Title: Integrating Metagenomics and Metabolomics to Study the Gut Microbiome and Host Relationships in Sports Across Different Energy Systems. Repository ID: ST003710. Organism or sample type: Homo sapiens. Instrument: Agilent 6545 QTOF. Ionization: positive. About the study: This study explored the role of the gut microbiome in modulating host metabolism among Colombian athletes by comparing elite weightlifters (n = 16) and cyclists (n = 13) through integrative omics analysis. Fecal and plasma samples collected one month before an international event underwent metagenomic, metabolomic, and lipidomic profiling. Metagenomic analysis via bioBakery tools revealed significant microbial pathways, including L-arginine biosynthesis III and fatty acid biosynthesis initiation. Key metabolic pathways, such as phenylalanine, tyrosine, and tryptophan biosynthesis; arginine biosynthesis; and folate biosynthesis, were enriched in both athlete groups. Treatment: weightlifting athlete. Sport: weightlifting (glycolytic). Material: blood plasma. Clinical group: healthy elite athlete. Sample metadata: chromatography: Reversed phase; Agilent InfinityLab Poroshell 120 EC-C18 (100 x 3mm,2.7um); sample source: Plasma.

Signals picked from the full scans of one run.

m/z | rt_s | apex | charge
74.938 | 879 | 1.3e3 | -
135.044 | 880 | 7.3e3 | -
531.367 | 880 | 4.5e3 | -
854.464 | 880 | 2.2e3 | -
766.628 | 880 | 1.8e3 | -
812.537 | 880 | 1.7e3 | -
561.488 | 880 | 1.3e3 | -
457.369 | 880 | 1.3e3 | -
905.482 | 881 | 5.3e3 | -
484.438 | 881 | 3.9e3 | -
492.375 | 881 | 1.8e3 | -
568.477 | 881 | 1.7e3 | -
824.648 | 881 | 1.6e3 | -
115.964 | 881 | 1.5e3 | -
520.336 | 881 | 1.3e3 | -
866.526 | 881 | 1.3e3 | -
897.454 | 881 | 1.2e3 | -
177.112 | 882 | 2.4e3 | -
431.352 | 882 | 1.6e3 | -
584.437 | 883 | 8.4e3 | 1
429.374 | 883 | 5.6e3 | -
594.486 | 883 | 2.5e3 | -
468.389 | 883 | 2.1e3 | -
149.059 | 883 | 2.0e3 | -
853.554 | 883 | 1.7e3 | -
898.466 | 883 | 1.5e3 | -
858.594 | 883 | 1.5e3 | -
503.376 | 883 | 1.4e3 | -
850.556 | 883 | 1.4e3 | -
813.425 | 883 | 1.3e3 | -
872.550 | 883 | 1.2e3 | -
797.453 | 884 | 3.9e3 | 1
510.453 | 884 | 3.2e3 | -
781.618 | 884 | 3.1e3 | -
823.535 | 884 | 2.4e3 | -
702.563 | 884 | 1.8e3 | -
773.652 | 884 | 1.8e3 | -
121.040 | 884 | 1.6e3 | -
815.575 | 884 | 1.5e3 | -
678.554 | 885 | 2.8e3 | -
798.597 | 885 | 2.7e3 | -
788.349 | 885 | 1.9e3 | -
802.544 | 885 | 1.9e3 | -
800.578 | 885 | 1.7e3 | -
565.411 | 885 | 1.7e3 | -
158.154 | 885 | 1.4e3 | -
948.464 | 885 | 1.3e3 | -
503.410 | 886 | 4.1e3 | -
445.368 | 886 | 2.4e3 | -
777.577 | 886 | 1.5e3 | -
102.091 | 886 | 1.3e3 | -
540.412 | 887 | 9.0e3 | 1
85.942 | 887 | 4.6e3 | -
116.972 | 887 | 4.2e3 | -
640.537 | 887 | 3.4e3 | -
378.299 | 887 | 2.5e3 | -
399.251 | 887 | 2.2e3 | -
403.359 | 887 | 1.8e3 | -
435.347 | 887 | 1.5e3 | -
615.456 | 887 | 1.3e3 | -
239.237 | 888 | 7.7e3 | -
257.248 | 888 | 4.4e3 | -
465.218 | 888 | 4.3e3 | -
97.101 | 888 | 2.5e3 | -
123.117 | 888 | 2.5e3 | -
541.388 | 888 | 1.6e3 | -
591.459 | 888 | 1.6e3 | -
90.935 | 888 | 1.4e3 | -
872.539 | 888 | 1.4e3 | -
848.643 | 888 | 1.4e3 | -
757.677 | 888 | 1.3e3 | -
311.314 | 889 | 2.0e3 | -
502.330 | 889 | 1.8e3 | -
864.504 | 889 | 1.7e3 | -
791.633 | 889 | 1.4e3 | -
944.469 | 889 | 1.3e3 | -
283.263 | 889 | 1.3e3 | -
599.504 | 889 | 1.2e3 | -
379.227 | 890 | 6.8e3 | -
789.671 | 890 | 2.0e3 | -
121.072 | 890 | 1.8e3 | -
369.466 | 891 | 2.4e3 | -
499.374 | 891 | 2.4e3 | -
263.237 | 891 | 1.8e3 | -
932.503 | 891 | 1.7e3 | -
788.728 | 891 | 1.2e3 | -
250.087 | 892 | 6.3e3 | -
536.469 | 892 | 5.4e3 | -
414.431 | 892 | 3.4e3 | -
118.967 | 892 | 2.5e3 | -
922.463 | 892 | 2.0e3 | -
539.372 | 892 | 1.9e3 | -
776.609 | 892 | 1.6e3 | -
595.491 | 892 | 1.3e3 | -
525.378 | 892 | 1.3e3 | -
793.555 | 893 | 2.0e3 | -
921.456 | 893 | 2.0e3 | -
177.113 | 893 | 2.0e3 | -
141.114 | 893 | 1.7e3 | -
720.551 | 893 | 1.7e3 | -
931.495 | 893 | 1.6e3 | -
717.525 | 893 | 1.3e3 | -
119.086 | 894 | 3.0e3 | -
574.386 | 894 | 2.7e3 | -
888.522 | 894 | 2.3e3 | -
878.465 | 894 | 2.2e3 | -
823.540 | 894 | 2.2e3 | -
778.583 | 894 | 1.9e3 | -
513.356 | 895 | 2.1e3 | -
890.499 | 895 | 1.7e3 | -
470.421 | 895 | 1.5e3 | -
805.662 | 895 | 1.2e3 | -
473.363 | 896 | 2.8e3 | -
557.382 | 896 | 2.1e3 | -
853.557 | 896 | 1.7e3 | -
946.465 | 896 | 1.6e3 | -
105.034 | 896 | 1.5e3 | -
813.551 | 896 | 1.3e3 | -
291.232 | 896 | 1.3e3 | -
596.510 | 897 | 3.6e3 | -
798.630 | 897 | 3.1e3 | -
820.582 | 897 | 2.8e3 | -
807.630 | 897 | 2.7e3 | -
59.931 | 897 | 2.7e3 | -
717.556 | 897 | 2.1e3 | -
923.490 | 897 | 2.0e3 | -
468.381 | 897 | 1.7e3 | -
826.565 | 897 | 1.6e3 | -
879.483 | 897 | 1.2e3 | -
101.060 | 898 | 1.5e3 | -
801.622 | 898 | 1.4e3 | -
559.398 | 899 | 3.8e3 | -
517.388 | 899 | 2.9e3 | 1
864.492 | 899 | 2.0e3 | -
887.518 | 899 | 1.6e3 | -
383.204 | 899 | 1.3e3 | -
115.964 | 899 | 1.2e3 | -
774.599 | 900 | 5.8e3 | -
858.494 | 900 | 1.7e3 | 1
212.238 | 900 | 1.4e3 | -
797.587 | 901 | 3.6e3 | -
270.280 | 901 | 2.8e3 | -
553.486 | 901 | 2.1e3 | -
502.398 | 901 | 1.9e3 | -
865.524 | 901 | 1.8e3 | -
802.588 | 901 | 1.3e3 | -
774.566 | 902 | 6.6e3 | -
672.526 | 902 | 3.6e3 | 1
645.499 | 902 | 3.3e3 | -
195.122 | 902 | 1.7e3 | -
281.052 | 902 | 1.6e3 | -
403.360 | 902 | 1.5e3 | -
408.333 | 903 | 6.6e3 | -
531.368 | 903 | 3.5e3 | -
552.484 | 903 | 3.5e3 | -
363.312 | 903 | 3.4e3 | -
501.395 | 903 | 3.0e3 | -
464.354 | 903 | 1.7e3 | -
163.076 | 903 | 1.6e3 | -
520.436 | 903 | 1.6e3 | -
631.483 | 903 | 1.5e3 | -
71.086 | 904 | 7.7e3 | -
489.356 | 904 | 7.6e3 | 1
111.117 | 904 | 4.9e3 | -
137.133 | 904 | 4.5e3 | -
85.101 | 904 | 4.4e3 | -
487.340 | 904 | 4.3e3 | -
69.070 | 904 | 4.1e3 | -
507.272 | 904 | 4.0e3 | -
475.340 | 904 | 3.3e3 | -
597.511 | 904 | 3.3e3 | -
55.054 | 904 | 2.4e3 | -
339.272 | 904 | 2.4e3 | -
149.036 | 904 | 1.9e3 | -
331.285 | 905 | 9.0e3 | -
507.367 | 905 | 8.3e3 | -
123.117 | 905 | 7.9e3 | -
83.086 | 905 | 6.3e3 | -
97.101 | 905 | 6.1e3 | -
406.330 | 905 | 5.4e3 | 1
81.070 | 905 | 5.3e3 | -
221.227 | 905 | 4.7e3 | -
491.372 | 905 | 4.3e3 | 1
541.388 | 905 | 4.0e3 | -
467.374 | 905 | 3.9e3 | -
628.501 | 905 | 3.9e3 | -
441.299 | 905 | 3.9e3 | 1
578.418 | 905 | 2.7e3 | 1
559.473 | 905 | 2.5e3 | -
485.384 | 905 | 2.4e3 | -
477.394 | 905 | 2.2e3 | -
599.465 | 905 | 2.1e3 | -
600.470 | 905 | 1.9e3 | -
485.325 | 905 | 1.9e3 | -
419.352 | 905 | 1.9e3 | -
589.444 | 905 | 1.5e3 | -
848.637 | 905 | 1.5e3 | -
417.336 | 905 | 1.3e3 | -
354.337 | 906 | 6.8e3 | -
533.382 | 906 | 4.8e3 | -
279.232 | 906 | 4.8e3 | -
515.372 | 906 | 4.3e3 | -
319.300 | 906 | 3.9e3 | -
337.311 | 906 | 3.5e3 | -
395.362 | 906 | 3.3e3 | -
473.326 | 906 | 2.7e3 | -
633.470 | 906 | 2.2e3 | -
716.521 | 906 | 2.2e3 | -
338.377 | 906 | 2.1e3 | -
212.201 | 906 | 2.1e3 | -
277.217 | 906 | 2.0e3 | -
664.457 | 906 | 1.9e3 | -
560.402 | 906 | 1.6e3 | -
230.249 | 906 | 1.3e3 | -
503.409 | 907 | 5.2e3 | -
775.570 | 907 | 4.5e3 | -
776.521 | 907 | 3.7e3 | -
543.402 | 907 | 3.6e3 | -
475.378 | 907 | 3.3e3 | -
415.322 | 907 | 3.3e3 | -
245.226 | 907 | 3.2e3 | -
743.538 | 907 | 2.9e3 | -
107.086 | 907 | 2.6e3 | -
774.633 | 907 | 2.4e3 | -
299.259 | 907 | 1.9e3 | -
757.677 | 907 | 1.8e3 | -
752.518 | 907 | 1.7e3 | -
776.605 | 907 | 1.6e3 | -
393.321 | 907 | 1.5e3 | -
449.363 | 908 | 7.5e3 | 1
263.237 | 908 | 7.1e3 | -
807.629 | 908 | 5.7e3 | -
706.540 | 908 | 5.0e3 | 1
835.660 | 908 | 4.9e3 | -
852.553 | 908 | 4.4e3 | 1
770.512 | 908 | 4.2e3 | -
764.597 | 908 | 3.1e3 | 1
789.562 | 908 | 3.0e3 | -
724.528 | 908 | 2.7e3 | -
826.560 | 908 | 2.6e3 | -
802.575 | 908 | 2.4e3 | -
779.603 | 908 | 2.4e3 | -
791.621 | 908 | 2.4e3 | -
821.588 | 908 | 2.2e3 | -
496.341 | 908 | 1.8e3 | -
593.477 | 908 | 1.6e3 | -
339.194 | 908 | 1.5e3 | -
580.503 | 908 | 1.4e3 | -
337.201 | 909 | 5.8e3 | -
814.573 | 909 | 3.2e3 | 1
833.647 | 909 | 2.6e3 | -
433.368 | 909 | 2.0e3 | -
520.408 | 909 | 2.0e3 | -
420.320 | 909 | 1.8e3 | -
750.544 | 909 | 1.8e3 | -
87.936 | 909 | 1.7e3 | -
463.340 | 910 | 4.5e3 | -
347.280 | 910 | 4.2e3 | -
147.080 | 910 | 3.4e3 | -
177.112 | 910 | 1.9e3 | -
890.498 | 910 | 1.8e3 | -
813.554 | 910 | 1.5e3 | -
508.458 | 911 | 3.7e3 | -
540.447 | 911 | 3.7e3 | 1
865.489 | 911 | 1.6e3 | -
774.565 | 912 | 6.9e3 | -
889.529 | 912 | 1.8e3 | -
795.521 | 912 | 1.7e3 | -
896.450 | 912 | 1.5e3 | -
716.556 | 913 | 3.8e3 | 1
171.138 | 913 | 2.4e3 | -
464.432 | 913 | 2.2e3 | -
886.515 | 913 | 1.8e3 | -
141.114 | 913 | 1.7e3 | -
540.411 | 913 | 1.4e3 | -
631.481 | 913 | 1.3e3 | -
496.421 | 914 | 3.5e3 | -
615.459 | 914 | 2.6e3 | 1
465.357 | 914 | 1.6e3 | -
283.176 | 914 | 1.3e3 | -
816.640 | 915 | 2.2e3 | -
878.462 | 915 | 1.8e3 | -
587.457 | 915 | 1.4e3 | -
922.469 | 915 | 1.2e3 | -
57.935 | 916 | 4.3e3 | -
672.528 | 916 | 4.2e3 | 1
403.378 | 916 | 3.4e3 | -
403.358 | 916 | 3.0e3 | -
473.364 | 916 | 2.8e3 | -
562.417 | 916 | 1.6e3 | -
742.658 | 916 | 1.5e3 | -
865.526 | 916 | 1.3e3 | -
600.483 | 917 | 5.1e3 | 1
745.558 | 917 | 3.3e3 | -
539.430 | 917 | 2.9e3 | -
447.405 | 917 | 2.3e3 | -
195.123 | 917 | 2.3e3 | -
771.524 | 917 | 2.2e3 | -
789.678 | 917 | 2.2e3 | -
522.423 | 917 | 1.9e3 | -
858.493 | 917 | 1.7e3 | -
352.341 | 917 | 1.6e3 | -
890.529 | 917 | 1.5e3 | -
557.451 | 917 | 1.4e3 | -
281.248 | 918 | 7.6e3 | -
62.929 | 918 | 3.0e3 | -
579.498 | 918 | 2.7e3 | -
797.466 | 918 | 2.0e3 | -
700.522 | 918 | 1.9e3 | -
878.471 | 918 | 1.5e3 | -
224.128 | 919 | 2.6e3 | -
716.561 | 919 | 2.4e3 | -
256.264 | 919 | 1.9e3 | -
263.237 | 919 | 1.9e3 | -
825.654 | 919 | 1.6e3 | -
503.376 | 919 | 1.6e3 | -
767.478 | 919 | 1.4e3 | -
97.101 | 919 | 1.3e3 | -
742.536 | 920 | 6.8e3 | -
746.571 | 920 | 5.7e3 | -
455.374 | 920 | 5.1e3 | -
509.382 | 920 | 4.8e3 | -
521.421 | 920 | 4.7e3 | -
628.502 | 920 | 4.5e3 | -
477.356 | 920 | 3.7e3 | 1
774.654 | 920 | 2.2e3 | -
774.597 | 921 | 7.6e3 | -
757.619 | 921 | 7.2e3 | -
265.273 | 921 | 1.4e3 | -
212.238 | 921 | 1.3e3 | -
584.474 | 922 | 5.7e3 | -
825.620 | 922 | 2.0e3 | -
739.570 | 922 | 1.8e3 | -
814.567 | 922 | 1.8e3 | -
114.092 | 922 | 1.2e3 | -
381.206 | 923 | 3.7e3 | -
417.374 | 923 | 2.1e3 | -
550.630 | 923 | 1.5e3 | -
777.581 | 923 | 1.3e3 | -
125.000 | 924 | 7.7e3 | -
184.099 | 924 | 5.2e3 | -
487.341 | 924 | 2.0e3 | -
672.537 | 924 | 1.8e3 | -
748.580 | 924 | 1.8e3 | -
776.521 | 924 | 1.6e3 | -
839.441 | 924 | 1.5e3 | -
866.494 | 924 | 1.5e3 | -
540.448 | 925 | 6.8e3 | 1
264.269 | 925 | 5.3e3 | -
59.049 | 925 | 2.9e3 | -
104.107 | 925 | 2.2e3 | -
842.461 | 925 | 2.0e3 | -
352.341 | 925 | 1.9e3 | -
59.931 | 925 | 1.8e3 | -
944.467 | 925 | 1.3e3 | -
823.470 | 926 | 6.2e3 | 1
805.501 | 926 | 4.3e3 | -
77.039 | 926 | 2.0e3 | -
793.551 | 926 | 1.9e3 | -
832.634 | 926 | 1.9e3 | -
795.470 | 926 | 1.5e3 | -
719.540 | 927 | 2.1e3 | -
363.312 | 927 | 1.3e3 | -
496.421 | 928 | 7.5e3 | 1
798.632 | 928 | 3.8e3 | -
803.498 | 928 | 3.6e3 | -
798.596 | 928 | 3.2e3 | -
80.940 | 928 | 2.6e3 | -
929.481 | 928 | 2.3e3 | -
628.511 | 928 | 1.7e3 | -
800.578 | 928 | 1.7e3 | -
922.462 | 928 | 1.6e3 | -
230.249 | 928 | 1.6e3 | -
825.587 | 928 | 1.5e3 | -
726.660 | 928 | 1.4e3 | -
887.518 | 928 | 1.3e3 | -
535.398 | 929 | 6.6e3 | -
739.517 | 929 | 5.6e3 | 1
262.254 | 929 | 3.6e3 | -
748.588 | 929 | 2.2e3 | -
812.748 | 929 | 2.0e3 | -
786.495 | 929 | 1.8e3 | -
801.620 | 929 | 1.8e3 | -
825.656 | 929 | 1.5e3 | -
520.336 | 929 | 1.4e3 | -
431.353 | 929 | 1.4e3 | -
898.466 | 929 | 1.3e3 | -
452.395 | 930 | 6.3e3 | 1
435.369 | 930 | 3.6e3 | -
731.029 | 930 | 1.9e3 | -
757.668 | 930 | 1.9e3 | -
150.027 | 930 | 1.8e3 | -
524.369 | 930 | 1.5e3 | -
468.388 | 930 | 1.3e3 | -
372.102 | 931 | 9.0e3 | -
223.064 | 931 | 8.2e3 | -
391.343 | 931 | 7.0e3 | -
281.051 | 931 | 6.2e3 | -
554.176 | 931 | 5.2e3 | -
356.071 | 931 | 4.8e3 | -
